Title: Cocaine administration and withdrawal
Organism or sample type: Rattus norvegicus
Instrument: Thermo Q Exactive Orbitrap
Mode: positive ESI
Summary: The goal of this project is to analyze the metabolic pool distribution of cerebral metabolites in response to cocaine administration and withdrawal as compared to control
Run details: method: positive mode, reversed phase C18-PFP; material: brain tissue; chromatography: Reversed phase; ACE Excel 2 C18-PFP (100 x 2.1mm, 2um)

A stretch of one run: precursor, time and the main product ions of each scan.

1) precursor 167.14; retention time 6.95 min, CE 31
150.10|23; 149.03|100; 148.25|15; 140.12|6; 139.10|48; 138.19|19;
137.21|3; 136.06|8; 135.08|20; 132.15|3; 131.13|5; 130.23|3;
126.15|4; 125.12|12; 124.12|7; 123.13|19; 122.04|6; 121.10|77;
120.07|80; 111.14|6; 109.16|7; 108.14|2; 107.04|20; 105.19|8;
97.14|5; 95.18|4; 92.98|3; 81.18|3

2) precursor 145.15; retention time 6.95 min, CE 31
127.02|100; 103.19|2; 101.97|4; 99.09|29; 98.30|3; 85.13|14

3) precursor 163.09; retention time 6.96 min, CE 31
150.05|2; 147.05|3; 145.96|16; 145.06|29; 143.99|10; 136.10|2;
135.04|7; 133.99|20; 133.16|2; 131.95|35; 131.07|7; 129.94|4;
126.94|2; 121.07|3; 119.05|11; 118.04|9; 117.08|18; 116.27|4;
107.07|100; 105.05|2; 103.15|3; 101.17|7; 89.10|28

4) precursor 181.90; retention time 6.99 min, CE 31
165.07|2; 163.99|27; 163.23|12; 161.95|4; 154.11|5; 153.12|3;
148.96|5; 140.22|3; 136.16|6; 135.10|41; 134.13|100; 133.15|51

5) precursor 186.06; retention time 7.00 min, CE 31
170.02|100; 169.09|93; 168.32|56; 167.04|77; 158.17|4; 157.05|17;
153.17|7; 151.03|16; 149.17|7; 142.90|22; 141.13|3; 140.12|8;
139.17|15; 138.10|4; 127.11|2; 126.07|6; 125.09|3; 123.15|24;
120.12|14; 111.11|6; 110.11|42; 109.26|4; 104.03|12; 100.11|2;
94.98|12; 77.09|8

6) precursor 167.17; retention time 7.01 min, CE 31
150.08|27; 149.08|100; 148.22|13; 140.06|8; 139.08|39; 138.12|15;
137.13|3; 136.17|4; 134.95|11; 131.06|2; 129.99|3; 126.09|2;
125.11|15; 124.13|9; 123.13|19; 122.12|3; 121.16|82; 120.11|47;
111.13|5; 109.15|5; 108.19|3; 107.08|13; 105.14|10; 97.17|4;
95.03|6; 93.10|2; 83.19|3; 80.98|4

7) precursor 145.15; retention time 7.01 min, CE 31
127.06|100; 126.16|3; 103.19|2; 101.96|6; 99.09|28; 98.28|4;
85.15|15

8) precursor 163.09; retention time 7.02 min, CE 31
147.09|4; 146.08|22; 145.07|26; 144.03|11; 136.09|4; 135.07|8;
133.96|13; 131.98|23; 131.00|4; 130.03|3; 127.12|2; 121.09|4;
118.98|10; 118.01|6; 117.14|15; 116.26|3; 107.17|100; 106.55|5;
105.06|3; 103.06|3; 101.14|6; 89.12|29

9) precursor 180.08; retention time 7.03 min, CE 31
180.00|4; 165.07|3; 163.04|100; 161.99|81; 161.09|22; 153.10|3;
152.05|32; 150.95|91; 148.98|3; 147.99|5; 147.00|11; 145.02|3;
138.08|2; 137.14|3; 136.15|2; 135.09|21; 134.12|82; 133.08|96;
132.11|11; 123.12|2; 121.23|3; 120.15|2; 119.22|2; 112.21|2;
105.15|4

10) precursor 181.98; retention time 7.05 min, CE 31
165.00|3; 163.97|30; 163.27|15; 162.09|3; 161.09|2; 154.10|6;
153.16|3; 136.18|6; 135.16|40; 134.13|100; 133.14|46

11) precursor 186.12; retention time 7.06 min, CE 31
170.09|100; 169.02|85; 168.25|33; 167.08|54; 158.17|4; 157.11|13;
153.23|3; 151.09|12; 149.12|5; 143.01|13; 142.34|3; 140.14|7;
139.20|12; 138.28|4; 126.19|3; 125.21|2; 123.19|17; 120.09|11;
111.22|4; 110.12|33; 109.24|2; 104.12|10; 95.14|8; 77.16|6

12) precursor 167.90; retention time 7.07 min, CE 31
151.07|14; 150.02|100; 149.05|69; 140.09|23; 139.07|36; 136.07|3;
135.07|5; 131.15|4; 126.15|5; 125.07|13; 124.13|4; 123.16|16;
122.09|13; 121.05|48; 112.17|3; 111.15|6; 109.15|4; 107.11|10;
105.03|7; 98.12|2; 97.21|4; 96.37|3; 93.09|2

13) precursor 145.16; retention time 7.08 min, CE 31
127.07|100; 117.08|2; 103.20|2; 101.96|9; 99.09|28; 98.32|4;
85.14|17

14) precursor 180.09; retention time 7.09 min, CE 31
165.19|3; 163.04|100; 161.97|65; 161.07|25; 152.05|27; 150.99|64;
150.03|4; 149.01|3; 148.00|4; 147.00|6; 145.14|4; 137.11|5;
135.09|19; 134.14|77; 133.00|92; 123.14|4; 121.20|3; 120.36|3;
112.06|2; 105.08|4

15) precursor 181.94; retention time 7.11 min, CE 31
165.07|2; 163.97|40; 163.26|16; 162.12|4; 154.09|7; 153.09|3;
136.23|6; 135.13|44; 134.13|100; 133.15|50; 123.19|2

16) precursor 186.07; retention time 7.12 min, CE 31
170.09|99; 169.05|100; 168.26|40; 167.08|68; 158.20|4; 157.14|15;
153.14|7; 151.21|12; 150.29|4; 149.11|7; 143.04|14; 142.42|5;
141.10|2; 140.13|6; 139.14|13; 138.12|3; 126.22|4; 125.11|5;
123.18|21; 120.09|13; 115.05|2; 111.13|5; 110.17|37; 104.06|10;
100.13|2; 97.20|2; 95.12|8; 77.08|6

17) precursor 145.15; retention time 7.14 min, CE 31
127.04|100; 126.18|4; 103.11|3; 101.99|9; 99.10|29; 98.19|3;
85.13|19

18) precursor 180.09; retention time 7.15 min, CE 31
180.07|2; 163.13|100; 162.01|73; 161.17|26; 153.17|3; 152.08|27;
150.97|60; 150.06|4; 147.97|4; 147.03|4; 145.05|4; 144.27|3;
138.13|3; 137.08|4; 135.07|18; 134.14|64; 133.13|76; 132.33|8;
121.14|2; 120.14|2; 105.09|5

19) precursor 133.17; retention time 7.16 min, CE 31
116.07|3; 115.02|20; 114.04|10; 105.09|9; 104.14|2; 101.06|100;
97.14|8; 89.10|3; 88.06|2; 87.18|8; 86.13|54; 73.09|60

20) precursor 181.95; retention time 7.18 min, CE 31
165.12|2; 163.97|46; 163.27|20; 162.01|4; 161.01|3; 154.19|7;
153.09|4; 140.13|2; 136.12|6; 135.12|43; 134.13|100; 133.12|48

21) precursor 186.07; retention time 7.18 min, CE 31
170.08|100; 168.99|86; 168.17|31; 167.07|68; 158.14|5; 157.10|12;
153.12|3; 151.13|13; 149.19|5; 143.00|17; 142.32|4; 141.07|4;
140.12|5; 139.18|14; 138.17|3; 126.13|3; 125.17|4; 123.06|17;
120.10|13; 115.11|2; 111.17|4; 110.17|31; 104.06|9; 97.08|2;
95.05|10; 77.09|6

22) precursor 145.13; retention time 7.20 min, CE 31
127.04|100; 126.15|5; 103.17|3; 101.98|9; 99.09|27; 98.27|4;
85.12|20

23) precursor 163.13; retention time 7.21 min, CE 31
147.13|5; 145.97|60; 145.11|33; 144.02|5; 135.97|7; 135.06|9;
134.02|4; 132.02|6; 131.11|3; 127.08|3; 121.13|3; 119.01|9;
118.14|3; 117.05|18; 116.12|2; 107.07|100; 105.03|4; 103.06|2;
101.14|6; 89.05|26

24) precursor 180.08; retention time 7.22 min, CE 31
165.06|3; 164.08|2; 163.09|100; 162.08|67; 161.28|33; 153.06|3;
152.11|30; 150.95|64; 149.07|2; 148.07|4; 147.01|4; 145.07|4;
144.35|2; 138.25|3; 137.17|5; 135.12|23; 134.17|79; 133.09|81;
132.13|11; 123.17|4; 121.09|2; 120.18|2; 105.12|4

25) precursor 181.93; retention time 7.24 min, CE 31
165.10|2; 163.96|45; 163.27|18; 162.07|4; 154.05|6; 153.09|4;
139.11|2; 136.14|6; 135.11|43; 134.15|100; 133.15|50; 123.18|2

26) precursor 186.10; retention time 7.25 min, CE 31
170.01|100; 169.08|94; 168.30|32; 167.08|55; 158.13|3; 157.14|10;
153.06|3; 151.06|13; 149.18|5; 143.09|14; 142.48|4; 141.09|2;
140.16|5; 139.11|12; 138.17|3; 126.18|3; 125.06|2; 123.13|20;
120.12|11; 111.15|5; 110.19|27; 104.11|10; 100.07|2; 96.93|2;
95.14|8; 77.14|7; 74.15|2

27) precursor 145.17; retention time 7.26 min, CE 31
127.02|100; 103.19|3; 101.96|8; 99.15|26; 98.18|3; 85.12|21

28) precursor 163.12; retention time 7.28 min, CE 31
149.04|2; 147.09|6; 145.95|38; 145.12|30; 144.01|6; 135.97|4;
135.03|9; 134.03|4; 132.10|5; 131.14|3; 127.10|2; 121.09|4;
119.07|11; 118.20|2; 117.05|18; 116.21|2; 107.04|100; 105.04|4;
103.15|2; 101.11|5; 89.10|28

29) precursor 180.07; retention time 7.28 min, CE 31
180.23|2; 165.19|2; 163.14|100; 161.98|73; 161.02|18; 153.13|2;
152.16|24; 150.97|59; 148.02|2; 147.02|2; 145.08|5; 144.22|2;
138.18|3; 137.07|4; 135.17|22; 134.13|76; 133.12|75; 132.13|12;
123.09|5; 121.15|3; 119.17|3; 105.16|9

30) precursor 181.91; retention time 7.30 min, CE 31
164.93|3; 163.96|44; 163.31|18; 162.08|4; 154.09|7; 153.05|4;
136.10|5; 135.15|38; 134.13|100; 133.11|47

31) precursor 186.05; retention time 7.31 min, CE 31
169.98|100; 169.05|71; 168.25|30; 167.09|65; 158.26|4; 157.19|11;
153.18|3; 151.13|12; 150.14|2; 149.19|5; 142.89|19; 141.05|2;
140.22|5; 139.09|16; 138.13|3; 126.19|3; 125.07|3; 123.13|17;
120.10|13; 111.11|4; 110.13|31; 109.24|2; 104.12|9; 100.13|2;
97.10|2; 95.12|9; 77.16|7; 75.16|2

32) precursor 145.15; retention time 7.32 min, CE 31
127.02|100; 103.08|3; 102.04|8; 99.11|26; 98.16|4; 85.15|22

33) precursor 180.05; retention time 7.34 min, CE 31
179.97|3; 163.03|100; 162.06|67; 161.32|29; 160.52|3; 153.15|3;
152.04|21; 150.96|58; 148.09|3; 146.95|5; 145.03|4; 138.13|3;
137.10|5; 135.17|14; 134.17|60; 133.10|66; 132.12|10; 123.09|5;
121.19|3; 120.29|2; 119.22|2; 107.23|2; 105.08|4

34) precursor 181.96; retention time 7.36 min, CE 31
165.13|4; 163.98|51; 163.24|18; 162.03|4; 160.94|3; 154.09|5;
153.09|3; 136.19|7; 135.13|43; 134.13|100; 133.17|53; 105.10|2

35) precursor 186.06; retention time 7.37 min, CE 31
170.05|100; 169.02|76; 168.28|29; 167.15|59; 158.12|5; 157.17|12;
153.04|3; 151.13|11; 150.32|2; 149.16|3; 143.01|16; 142.38|3;
140.14|5; 139.10|13; 138.14|3; 126.14|3; 125.05|3; 123.13|19;
120.00|11; 111.18|5; 110.11|28; 104.02|8; 100.10|2; 97.19|2;
95.11|9; 77.13|6

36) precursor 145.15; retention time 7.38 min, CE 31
127.03|100; 126.18|5; 117.19|2; 103.16|3; 102.03|7; 99.09|30;
98.10|4; 85.12|27

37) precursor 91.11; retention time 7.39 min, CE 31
73.12|100

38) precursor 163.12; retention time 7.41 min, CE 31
147.07|4; 145.93|24; 145.12|31; 144.04|8; 136.00|3; 135.05|9;
134.01|10; 131.96|16; 130.99|4; 127.02|2; 121.18|4; 119.08|9;
118.07|4; 117.05|17; 116.05|2; 107.04|100; 105.10|3; 103.05|2;
101.10|8; 89.08|30

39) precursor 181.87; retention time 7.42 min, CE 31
164.98|3; 164.03|22; 163.26|17; 162.02|4; 154.20|6; 153.24|2;
149.01|4; 140.19|2; 139.20|2; 136.11|6; 135.12|44; 134.13|100;
133.17|45

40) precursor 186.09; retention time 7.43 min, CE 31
169.98|100; 169.03|88; 168.30|40; 167.10|72; 158.10|5; 157.10|13;
153.06|4; 151.24|9; 150.62|5; 149.16|5; 142.93|18; 141.14|2;
140.25|6; 139.09|14; 138.18|4; 126.18|3; 125.10|4; 123.11|22;
120.04|12; 111.14|4; 110.12|33; 109.20|2; 104.10|10; 95.08|9;
77.18|6

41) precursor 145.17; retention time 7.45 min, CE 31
127.07|100; 126.18|4; 103.20|3; 101.98|6; 99.07|27; 98.20|3;
85.10|30

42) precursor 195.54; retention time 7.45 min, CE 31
181.12|4; 180.17|9; 179.12|12; 178.07|71; 177.10|100; 168.06|26;
167.10|60; 163.99|75; 163.00|53; 162.15|6; 154.19|19; 153.17|13;
152.01|29; 151.05|38; 150.11|16; 148.98|30; 139.12|4; 138.16|6;
137.15|11; 136.02|8; 135.21|10; 134.07|8; 133.17|14; 132.17|3;
126.10|3; 125.11|3; 97.10|6; 89.21|16

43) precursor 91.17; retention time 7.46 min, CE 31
73.12|100; 72.33|7; 63.28|6; 62.49|2

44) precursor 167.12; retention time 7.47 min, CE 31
150.16|16; 149.06|100; 148.09|18; 140.10|4; 139.11|41; 138.14|18;
137.46|2; 136.07|3; 135.01|14; 132.11|3; 131.05|4; 130.04|3;
126.11|3; 125.08|14; 124.23|5; 123.08|16; 122.25|7; 121.18|65;
120.12|66; 111.20|4; 109.18|9; 107.16|13; 105.19|12; 97.16|3;
95.22|5; 81.21|4

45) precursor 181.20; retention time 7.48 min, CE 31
164.19|6; 163.12|18; 162.10|7; 154.10|3; 153.09|4; 152.09|6;
148.96|11; 136.17|4; 135.19|31; 134.14|100; 133.17|57; 132.32|3;
123.20|2

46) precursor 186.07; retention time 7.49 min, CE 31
170.10|100; 169.07|91; 168.27|39; 167.09|71; 158.20|6; 157.15|17;
151.10|13; 150.35|3; 149.14|5; 143.12|18; 142.45|4; 141.06|3;
140.13|7; 139.12|14; 138.13|3; 126.15|6; 125.19|3; 123.21|22;
120.04|13; 115.19|3; 111.11|4; 110.15|34; 109.31|3; 104.09|10;
100.24|3; 97.09|3; 95.13|10; 77.06|7
